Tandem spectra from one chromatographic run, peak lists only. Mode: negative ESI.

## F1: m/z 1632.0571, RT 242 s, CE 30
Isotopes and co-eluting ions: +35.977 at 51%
- STRONG, > 50 %: 304.251
- MEDIUM, 10–50 %: 279.234, 342.350, 359.131, 660.143, 833.520, 1240.279

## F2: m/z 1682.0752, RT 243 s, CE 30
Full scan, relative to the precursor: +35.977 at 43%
- STRONG, > 50 %: 883.535
- MEDIUM, 10–50 %: 78.958, 241.012, 281.249, 303.232, 304.252
- WEAK, ≤ 10 %: 579.288, 713.939

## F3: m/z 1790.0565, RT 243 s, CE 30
- STRONG, > 50 %: 241.011, 281.247, 304.259, 883.528, 884.531
- MEDIUM, 10–50 %: 78.958, 120.159, 178.712, 246.462, 267.598, 267.632, 282.250, 303.233, 627.529

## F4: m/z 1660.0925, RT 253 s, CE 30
- STRONG, > 50 %: 304.230, 885.545, 886.544
- MEDIUM, 10–50 %: 77.529, 78.958, 138.723, 163.134, 167.515, 241.012, 281.248, 305.248, 337.529, 713.068, 865.144

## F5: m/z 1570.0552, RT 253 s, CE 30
- STRONG, > 50 %: 281.249
- MEDIUM, 10–50 %: 773.534
- WEAK, ≤ 10 %: 304.226, 304.266, 712.662

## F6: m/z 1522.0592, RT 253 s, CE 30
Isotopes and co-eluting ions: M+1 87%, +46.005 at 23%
- STRONG, > 50 %: 281.248, 304.248
- MEDIUM, 10–50 %: 122.520, 136.518, 196.935, 222.039, 255.232, 417.322, 503.678, 710.971, 747.517, 773.532, 783.175, 1169.705
- WEAK, ≤ 10 %: 124.474, 245.023

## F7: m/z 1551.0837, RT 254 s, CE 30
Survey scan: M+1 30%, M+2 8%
- STRONG, > 50 %: 281.248, 282.252
- MEDIUM, 10–50 %: 283.254, 304.252
- WEAK, ≤ 10 %: 179.761, 313.326, 712.808, 774.540, 775.537, 799.344, 835.741

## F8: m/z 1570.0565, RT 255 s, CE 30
- STRONG, > 50 %: 281.248
- MEDIUM, 10–50 %: 304.243, 773.526
- WEAK, ≤ 10 %: 75.280, 79.575, 116.408, 241.419, 288.391, 659.449, 764.006, 871.573, 881.152, 1052.810, 1430.055, 1456.580

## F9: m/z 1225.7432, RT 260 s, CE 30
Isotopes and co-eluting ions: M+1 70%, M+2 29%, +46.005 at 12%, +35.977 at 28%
- STRONG, > 50 %: 113.023, 1225.734
- MEDIUM, 10–50 %: 71.013, 85.028, 100.039, 101.023, 143.035, 161.044, 203.767, 221.066, 304.257, 710.720, 906.718, 1133.927

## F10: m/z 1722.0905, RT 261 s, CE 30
- STRONG, > 50 %: 304.248, 835.540, 885.563
- MEDIUM, 10–50 %: 78.958, 83.262, 97.924, 105.361, 109.571, 119.301, 220.924, 237.707, 241.013, 281.249, 305.250, 377.748, 713.051, 886.565, 1239.951

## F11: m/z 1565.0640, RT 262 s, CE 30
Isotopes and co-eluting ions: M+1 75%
- STRONG, > 50 %: 304.232, 835.532
- MEDIUM, 10–50 %: 81.372, 99.795, 124.364, 153.562, 255.234, 354.657, 375.483, 427.291, 559.825, 711.011, 935.472

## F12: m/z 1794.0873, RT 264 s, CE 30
- STRONG, > 50 %: 241.013, 283.265, 303.234, 304.257, 885.541, 886.560
- MEDIUM, 10–50 %: 90.652, 103.571, 148.687, 152.995, 283.811, 284.268, 375.482, 419.260, 427.806, 581.320, 854.719, 958.622

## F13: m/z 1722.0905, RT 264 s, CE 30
- STRONG, > 50 %: 835.535, 885.550
- MEDIUM, 10–50 %: 78.958, 152.995, 223.001, 241.012, 255.234, 281.249, 283.264, 303.233, 304.243
- WEAK, ≤ 10 %: 376.686, 419.258, 487.570, 581.305, 714.090, 886.555, 1268.725

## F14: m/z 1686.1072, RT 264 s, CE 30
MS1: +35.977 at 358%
- STRONG, > 50 %: 885.545, 886.555
- MEDIUM, 10–50 %: 100.031, 152.995, 161.512, 208.789, 223.003, 241.012, 283.265, 303.233, 304.226, 304.264, 695.427, 1065.829
- WEAK, ≤ 10 %: 76.945, 78.958, 252.893, 828.530

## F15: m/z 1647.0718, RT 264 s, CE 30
- STRONG, > 50 %: 304.247
- MEDIUM, 10–50 %: 136.897, 166.857, 187.825, 356.789, 427.747, 710.995, 720.187, 737.418, 772.121, 885.548, 886.552

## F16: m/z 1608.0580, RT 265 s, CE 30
- STRONG, > 50 %: 885.552
- MEDIUM, 10–50 %: 241.012, 283.264, 303.233, 304.234
- WEAK, ≤ 10 %: 70.708, 78.958, 80.026, 114.288, 145.251, 228.211, 234.571, 236.961, 254.788, 331.367, 710.964, 1378.791, 1593.334

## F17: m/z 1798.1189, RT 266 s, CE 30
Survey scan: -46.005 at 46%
- STRONG, > 50 %: 241.011, 283.264, 304.244, 886.548, 911.565, 912.561
- MEDIUM, 10–50 %: 72.228, 76.049, 78.958, 152.996, 156.990, 232.763, 487.135, 885.554, 1031.722, 1209.471

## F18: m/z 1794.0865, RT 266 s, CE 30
- STRONG, > 50 %: 283.265, 304.254
- MEDIUM, 10–50 %: 78.958, 170.211, 231.590, 241.012, 301.087, 303.236, 423.751, 714.114, 714.243, 784.059, 825.057, 885.554, 886.559, 934.922, 1328.814, 1568.403

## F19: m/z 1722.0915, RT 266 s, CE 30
- STRONG, > 50 %: 283.265, 304.248, 885.546, 886.553
- MEDIUM, 10–50 %: 78.958, 152.995, 208.307, 241.012, 243.158, 253.217, 284.268, 303.234, 398.883, 711.001, 835.540, 836.531, 1130.970, 1503.949

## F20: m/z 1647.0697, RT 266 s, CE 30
- STRONG, > 50 %: 304.252
- MEDIUM, 10–50 %: 70.759, 96.530, 102.047, 128.688, 145.454, 205.120, 251.204, 270.685, 430.699, 885.559

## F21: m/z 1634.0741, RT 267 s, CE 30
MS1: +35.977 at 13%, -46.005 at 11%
- STRONG, > 50 %: 283.263, 303.231, 304.259, 710.942, 885.541, 886.553
- MEDIUM, 10–50 %: 78.247, 152.996, 171.567, 241.013, 385.062

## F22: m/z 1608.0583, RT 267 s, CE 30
- STRONG, > 50 %: 885.551
- MEDIUM, 10–50 %: 241.012, 283.264, 303.233, 304.240
- WEAK, ≤ 10 %: 78.958, 152.995, 419.255, 581.311

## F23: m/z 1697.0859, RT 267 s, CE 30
- STRONG, > 50 %: 283.265, 885.552, 886.554
- MEDIUM, 10–50 %: 72.793, 152.995, 154.639, 241.012, 304.250, 392.043, 438.974, 440.988, 712.215, 1207.804
- WEAK, ≤ 10 %: 72.085, 163.582, 170.061

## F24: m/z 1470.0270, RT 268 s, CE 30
- STRONG, > 50 %: 255.233, 281.248, 721.504, 747.516
- MEDIUM, 10–50 %: 304.224, 304.267, 713.874
- WEAK, ≤ 10 %: 118.059, 152.993, 183.183, 959.294, 982.414

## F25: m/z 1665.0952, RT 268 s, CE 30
- STRONG, > 50 %: 885.549
- MEDIUM, 10–50 %: 87.562, 94.063, 130.085, 241.009, 283.264, 303.234, 304.263, 421.817, 533.060, 576.360, 1330.516, 1592.772
- WEAK, ≤ 10 %: 134.643, 152.884

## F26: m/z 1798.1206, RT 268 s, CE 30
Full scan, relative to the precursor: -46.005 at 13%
- STRONG, > 50 %: 241.012, 283.265, 304.228, 885.550, 886.546, 912.558
- MEDIUM, 10–50 %: 71.076, 109.260, 112.505, 118.474, 127.121, 155.927, 223.995, 251.194, 304.267, 712.501, 911.575, 1337.300

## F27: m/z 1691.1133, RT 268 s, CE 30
- STRONG, > 50 %: 304.264, 885.550, 886.546
- MEDIUM, 10–50 %: 72.796, 108.462, 117.941, 147.382, 218.275, 228.900, 241.012, 283.265, 298.790, 304.224, 591.434, 734.058, 777.285, 1282.217, 1604.348

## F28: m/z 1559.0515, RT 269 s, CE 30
- STRONG, > 50 %: 152.995, 283.264, 304.245, 810.526
- MEDIUM, 10–50 %: 70.066, 78.958, 85.225, 141.309, 199.029, 265.388, 366.944, 391.557, 400.088, 723.500, 1135.662

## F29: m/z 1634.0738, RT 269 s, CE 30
- STRONG, > 50 %: 304.252, 885.551
- MEDIUM, 10–50 %: 70.527, 133.113, 155.844, 205.739, 211.126, 241.012, 283.265, 303.232, 317.642, 362.465, 647.001, 1386.207, 1604.567

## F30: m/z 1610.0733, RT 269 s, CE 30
- STRONG, > 50 %: 304.253, 861.558
- MEDIUM, 10–50 %: 241.013, 279.233, 283.263
- WEAK, ≤ 10 %: 74.886, 174.008, 186.117, 208.263, 212.725, 891.607, 1052.965, 1194.005

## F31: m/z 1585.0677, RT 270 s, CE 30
- STRONG, > 50 %: 283.264, 304.240
- MEDIUM, 10–50 %: 80.489, 140.731, 152.995, 264.279, 268.517, 329.248, 419.252, 713.911, 749.513, 836.544

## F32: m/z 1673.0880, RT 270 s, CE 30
- STRONG, > 50 %: 283.264, 304.259
- MEDIUM, 10–50 %: 73.967, 78.958, 148.205, 152.995, 154.371, 194.907, 237.427, 279.236, 419.256, 710.984, 749.516, 861.548, 862.560, 1104.439

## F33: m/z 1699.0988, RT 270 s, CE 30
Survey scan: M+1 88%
- STRONG, > 50 %: 283.264, 861.551
- MEDIUM, 10–50 %: 152.995, 241.012, 279.233, 304.232, 304.267, 419.260, 710.942, 1310.888
- WEAK, ≤ 10 %: 78.618, 79.483, 102.056, 128.587, 470.021, 1544.879

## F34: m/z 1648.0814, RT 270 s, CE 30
- STRONG, > 50 %: 283.265, 304.231
- MEDIUM, 10–50 %: 118.088, 120.969, 165.790, 304.271, 679.797, 710.961, 945.445, 1095.562

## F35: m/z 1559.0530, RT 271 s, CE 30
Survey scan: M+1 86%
- STRONG, > 50 %: 78.958, 152.995, 283.264, 304.229, 304.270, 960.474
- MEDIUM, 10–50 %: 131.480, 157.014, 545.376, 584.897, 921.556, 1003.447, 1396.219, 1485.433

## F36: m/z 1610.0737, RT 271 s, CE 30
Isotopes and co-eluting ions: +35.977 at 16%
- STRONG, > 50 %: 304.246, 861.546
- MEDIUM, 10–50 %: 74.554, 74.753, 89.524, 129.840, 131.015, 197.167, 202.873, 229.154, 276.166, 279.234, 280.155, 283.266, 711.048, 1469.382

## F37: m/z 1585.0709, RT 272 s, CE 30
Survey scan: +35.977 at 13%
- STRONG, > 50 %: 283.263, 304.242
- MEDIUM, 10–50 %: 75.977, 78.958, 94.731, 152.995, 189.214, 387.917, 473.846, 713.239, 1010.029, 1353.054

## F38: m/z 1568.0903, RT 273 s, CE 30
- STRONG, > 50 %: 283.263, 304.244
- MEDIUM, 10–50 %: 78.958, 105.659, 111.368, 126.229, 127.010, 152.995, 279.233, 345.058, 425.177, 699.495, 713.508, 786.532, 1070.943, 1441.191, 1454.079
- WEAK, ≤ 10 %: 141.953

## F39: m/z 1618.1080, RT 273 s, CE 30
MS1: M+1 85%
- STRONG, > 50 %: 152.995, 283.265, 304.232
- MEDIUM, 10–50 %: 77.768, 78.958, 82.560, 142.251, 150.307, 155.341, 710.925, 749.510, 909.065, 1161.451, 1418.048

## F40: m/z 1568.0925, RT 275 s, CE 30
- STRONG, > 50 %: 283.264, 304.230
- MEDIUM, 10–50 %: 70.750, 95.029, 164.276, 176.204, 202.449, 212.949, 236.836, 245.173, 279.233, 402.306, 703.410

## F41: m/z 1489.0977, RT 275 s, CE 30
- STRONG, > 50 %: 283.265, 699.494
- MEDIUM, 10–50 %: 78.958, 152.995, 279.233, 304.241, 419.259, 786.527
- WEAK, ≤ 10 %: 113.860, 149.133, 279.025, 549.401, 737.126

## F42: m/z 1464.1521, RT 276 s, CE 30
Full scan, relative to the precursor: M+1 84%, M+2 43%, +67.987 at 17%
- STRONG, > 50 %: 687.545
- MEDIUM, 10–50 %: 78.958, 168.042
- WEAK, ≤ 10 %: 304.263

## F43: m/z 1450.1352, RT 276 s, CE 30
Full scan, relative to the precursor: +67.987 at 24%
- STRONG, > 50 %: 687.546
- MEDIUM, 10–50 %: 78.958, 168.042
- WEAK, ≤ 10 %: 304.230

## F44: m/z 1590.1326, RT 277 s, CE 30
- STRONG, > 50 %: 304.227, 304.270, 887.563, 888.570
- MEDIUM, 10–50 %: 73.240, 74.225, 77.497, 104.217, 213.974, 273.756, 283.266, 284.235, 305.250, 712.541

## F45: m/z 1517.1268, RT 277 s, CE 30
- STRONG, > 50 %: 687.545
- MEDIUM, 10–50 %: 78.958, 168.042, 304.229, 304.269, 710.933
- WEAK, ≤ 10 %: 76.134, 131.416, 149.832, 204.528, 209.790, 224.173, 314.440

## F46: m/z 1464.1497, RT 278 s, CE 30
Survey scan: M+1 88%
- STRONG, > 50 %: 687.546
- MEDIUM, 10–50 %: 78.958, 168.042

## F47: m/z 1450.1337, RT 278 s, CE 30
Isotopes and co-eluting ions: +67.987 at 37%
- STRONG, > 50 %: 687.545
- MEDIUM, 10–50 %: 78.958, 168.043, 304.231

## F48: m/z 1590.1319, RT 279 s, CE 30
- STRONG, > 50 %: 887.565
- MEDIUM, 10–50 %: 241.013, 283.265, 304.260, 305.250
- WEAK, ≤ 10 %: 75.457, 212.739, 242.075

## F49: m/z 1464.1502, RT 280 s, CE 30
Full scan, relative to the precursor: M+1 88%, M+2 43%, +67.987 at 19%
- STRONG, > 50 %: 687.546
- MEDIUM, 10–50 %: 78.958, 168.042, 304.246
- WEAK, ≤ 10 %: 165.084, 348.800, 388.188, 629.098, 1217.524

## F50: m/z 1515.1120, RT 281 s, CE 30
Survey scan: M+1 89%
- STRONG, > 50 %: 283.264, 812.545
- MEDIUM, 10–50 %: 78.958, 152.995, 304.223, 304.263, 305.248, 397.749, 602.731, 725.513, 796.091
- WEAK, ≤ 10 %: 72.381

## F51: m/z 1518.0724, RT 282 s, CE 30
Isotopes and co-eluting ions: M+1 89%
- STRONG, > 50 %: 283.263
- MEDIUM, 10–50 %: 78.958, 152.995, 304.227, 304.269, 305.250, 419.260, 713.564, 725.511, 812.549
- WEAK, ≤ 10 %: 73.487, 164.618, 249.391, 332.006, 380.623, 442.523, 767.359, 795.730

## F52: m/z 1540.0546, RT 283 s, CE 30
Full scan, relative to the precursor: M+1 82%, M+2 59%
- STRONG, > 50 %: 152.996, 283.264, 834.529
- MEDIUM, 10–50 %: 78.958, 82.803, 117.214, 162.792, 167.677, 280.467, 286.753, 304.228, 304.267, 419.259, 712.180, 961.245

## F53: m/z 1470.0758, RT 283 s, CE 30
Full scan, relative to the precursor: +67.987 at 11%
- STRONG, > 50 %: 227.201, 255.233, 690.506
- MEDIUM, 10–50 %: 304.231, 353.189, 1361.304
- WEAK, ≤ 10 %: 104.005, 387.787, 428.657, 710.951, 834.580, 1044.023

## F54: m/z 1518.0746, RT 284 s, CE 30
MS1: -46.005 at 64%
- STRONG, > 50 %: 283.263, 304.255
- MEDIUM, 10–50 %: 78.958, 90.082, 98.581, 152.995, 190.812, 276.742, 305.249, 707.810, 725.513, 812.540, 917.993

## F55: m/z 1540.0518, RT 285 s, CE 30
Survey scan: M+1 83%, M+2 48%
- STRONG, > 50 %: 152.995, 283.265, 304.258, 834.527
- MEDIUM, 10–50 %: 78.911, 78.958, 88.447, 102.399, 116.387, 118.148, 121.310, 124.585, 206.519, 262.009, 305.250, 419.251, 622.530, 927.446

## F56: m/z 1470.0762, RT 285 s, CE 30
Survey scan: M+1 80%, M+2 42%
- STRONG, > 50 %: 227.200, 255.233, 304.265, 690.508
- MEDIUM, 10–50 %: 72.930, 77.953, 132.907, 189.212, 276.149, 304.224, 433.417, 710.949, 994.947, 1277.987

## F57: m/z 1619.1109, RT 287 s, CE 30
- STRONG, > 50 %: 887.572
- MEDIUM, 10–50 %: 74.501, 90.971, 93.139, 94.642, 114.975, 151.221, 152.996, 158.726, 267.937, 283.263, 304.223, 304.264, 305.249, 462.657, 504.339

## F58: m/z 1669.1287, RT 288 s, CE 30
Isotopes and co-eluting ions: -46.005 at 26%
- STRONG, > 50 %: 283.264, 304.233, 887.572, 888.572
- MEDIUM, 10–50 %: 78.958, 105.950, 112.176, 118.754, 121.158, 152.995, 241.012, 305.249, 419.261, 488.695, 711.022, 1553.730

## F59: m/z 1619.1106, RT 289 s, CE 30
- STRONG, > 50 %: 304.253, 887.570
- MEDIUM, 10–50 %: 75.032, 83.555, 83.776, 93.732, 162.240, 171.159, 283.264, 330.005, 713.050, 713.174, 1049.501, 1201.622

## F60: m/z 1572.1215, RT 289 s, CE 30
- STRONG, > 50 %: 255.233, 304.257, 766.534
- MEDIUM, 10–50 %: 253.218, 303.234, 375.687, 643.987, 716.528, 1338.587, 1378.564

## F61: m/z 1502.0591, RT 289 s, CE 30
- STRONG, > 50 %: 301.218, 304.238, 720.497
- MEDIUM, 10–50 %: 77.577, 108.842, 177.188, 359.910, 498.821, 713.479, 787.047, 1388.911, 1436.728

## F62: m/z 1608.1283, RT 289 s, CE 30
- STRONG, > 50 %: 255.233, 303.234, 304.253
- MEDIUM, 10–50 %: 88.016, 106.262, 134.450, 183.245, 468.500, 711.053, 766.537, 767.542, 1446.877, 1510.402

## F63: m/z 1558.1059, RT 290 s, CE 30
- STRONG, > 50 %: 255.233, 304.243
- MEDIUM, 10–50 %: 80.237, 87.504, 253.219, 716.529, 766.541, 1430.552

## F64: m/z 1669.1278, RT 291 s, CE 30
- STRONG, > 50 %: 304.235
- MEDIUM, 10–50 %: 72.696, 104.600, 107.983, 165.653, 208.221, 212.326, 228.434, 241.012, 283.263, 713.854, 714.010, 887.571, 888.567

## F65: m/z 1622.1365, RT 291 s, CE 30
- STRONG, > 50 %: 255.233, 303.233, 766.540
- MEDIUM, 10–50 %: 304.250
- WEAK, ≤ 10 %: 152.995, 259.243, 283.265, 303.269, 480.311, 1082.208, 1430.463, 1468.595, 1511.064, 1511.976

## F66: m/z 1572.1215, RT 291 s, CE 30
- STRONG, > 50 %: 253.217, 255.232, 303.234, 716.523, 766.538
- MEDIUM, 10–50 %: 81.896, 204.000, 261.055, 304.262, 562.300, 580.949, 622.539
- WEAK, ≤ 10 %: 133.575, 244.890

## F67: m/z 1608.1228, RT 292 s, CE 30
- STRONG, > 50 %: 303.234, 766.546
- MEDIUM, 10–50 %: 75.265, 108.839, 109.320, 154.369, 228.619, 255.234, 304.265, 736.889, 767.543, 1234.499

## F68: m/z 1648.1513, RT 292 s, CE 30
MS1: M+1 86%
- STRONG, > 50 %: 303.233, 304.240
- MEDIUM, 10–50 %: 432.037, 472.185, 714.435, 867.409, 931.209, 944.760

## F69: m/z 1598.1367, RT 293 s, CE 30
- STRONG, > 50 %: 255.232, 303.233, 304.231, 742.538
- MEDIUM, 10–50 %: 93.320, 122.308, 181.901, 229.961, 234.020, 253.218, 273.212, 281.247, 690.747, 766.534, 1188.468

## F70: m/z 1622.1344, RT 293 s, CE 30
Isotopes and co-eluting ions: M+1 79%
- STRONG, > 50 %: 304.235, 766.537
- MEDIUM, 10–50 %: 84.351, 98.353, 105.381, 116.959, 127.703, 255.232, 303.233, 304.273, 745.077, 941.273, 1114.230, 1500.095

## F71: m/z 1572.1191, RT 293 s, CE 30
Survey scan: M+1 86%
- STRONG, > 50 %: 255.234, 304.228, 304.269
- MEDIUM, 10–50 %: 79.753, 204.426, 215.080, 253.219, 614.776, 713.085, 716.531, 752.767, 766.541, 774.723, 1220.431

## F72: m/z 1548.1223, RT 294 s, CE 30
- STRONG, > 50 %: 253.217, 255.233, 279.232
- MEDIUM, 10–50 %: 89.364, 124.258, 130.902, 158.978, 167.843, 304.265, 525.849, 716.528, 720.551, 742.538

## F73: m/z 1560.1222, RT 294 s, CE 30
- STRONG, > 50 %: 279.233, 742.540
- MEDIUM, 10–50 %: 255.233, 304.233
- WEAK, ≤ 10 %: 75.200, 81.641, 99.572, 127.634, 132.838, 177.517, 191.661, 298.876, 360.046, 432.845, 468.677, 711.042

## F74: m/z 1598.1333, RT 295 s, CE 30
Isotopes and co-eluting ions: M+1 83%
- STRONG, > 50 %: 304.222, 304.264
- MEDIUM, 10–50 %: 90.160, 114.866, 128.475, 255.233, 291.367, 300.426, 303.238, 423.064, 434.130, 666.367

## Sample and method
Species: Homo sapiens
Acquired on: Thermo Q Exactive HF hybrid Orbitrap
Run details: material: iPSC-derived cardiomyocytes; mass range: highmz; method: reversed phase C18, negative mode; treatment: fatty acid supplementation; genotype: HADHA knockout; time: 6 days
Dataset: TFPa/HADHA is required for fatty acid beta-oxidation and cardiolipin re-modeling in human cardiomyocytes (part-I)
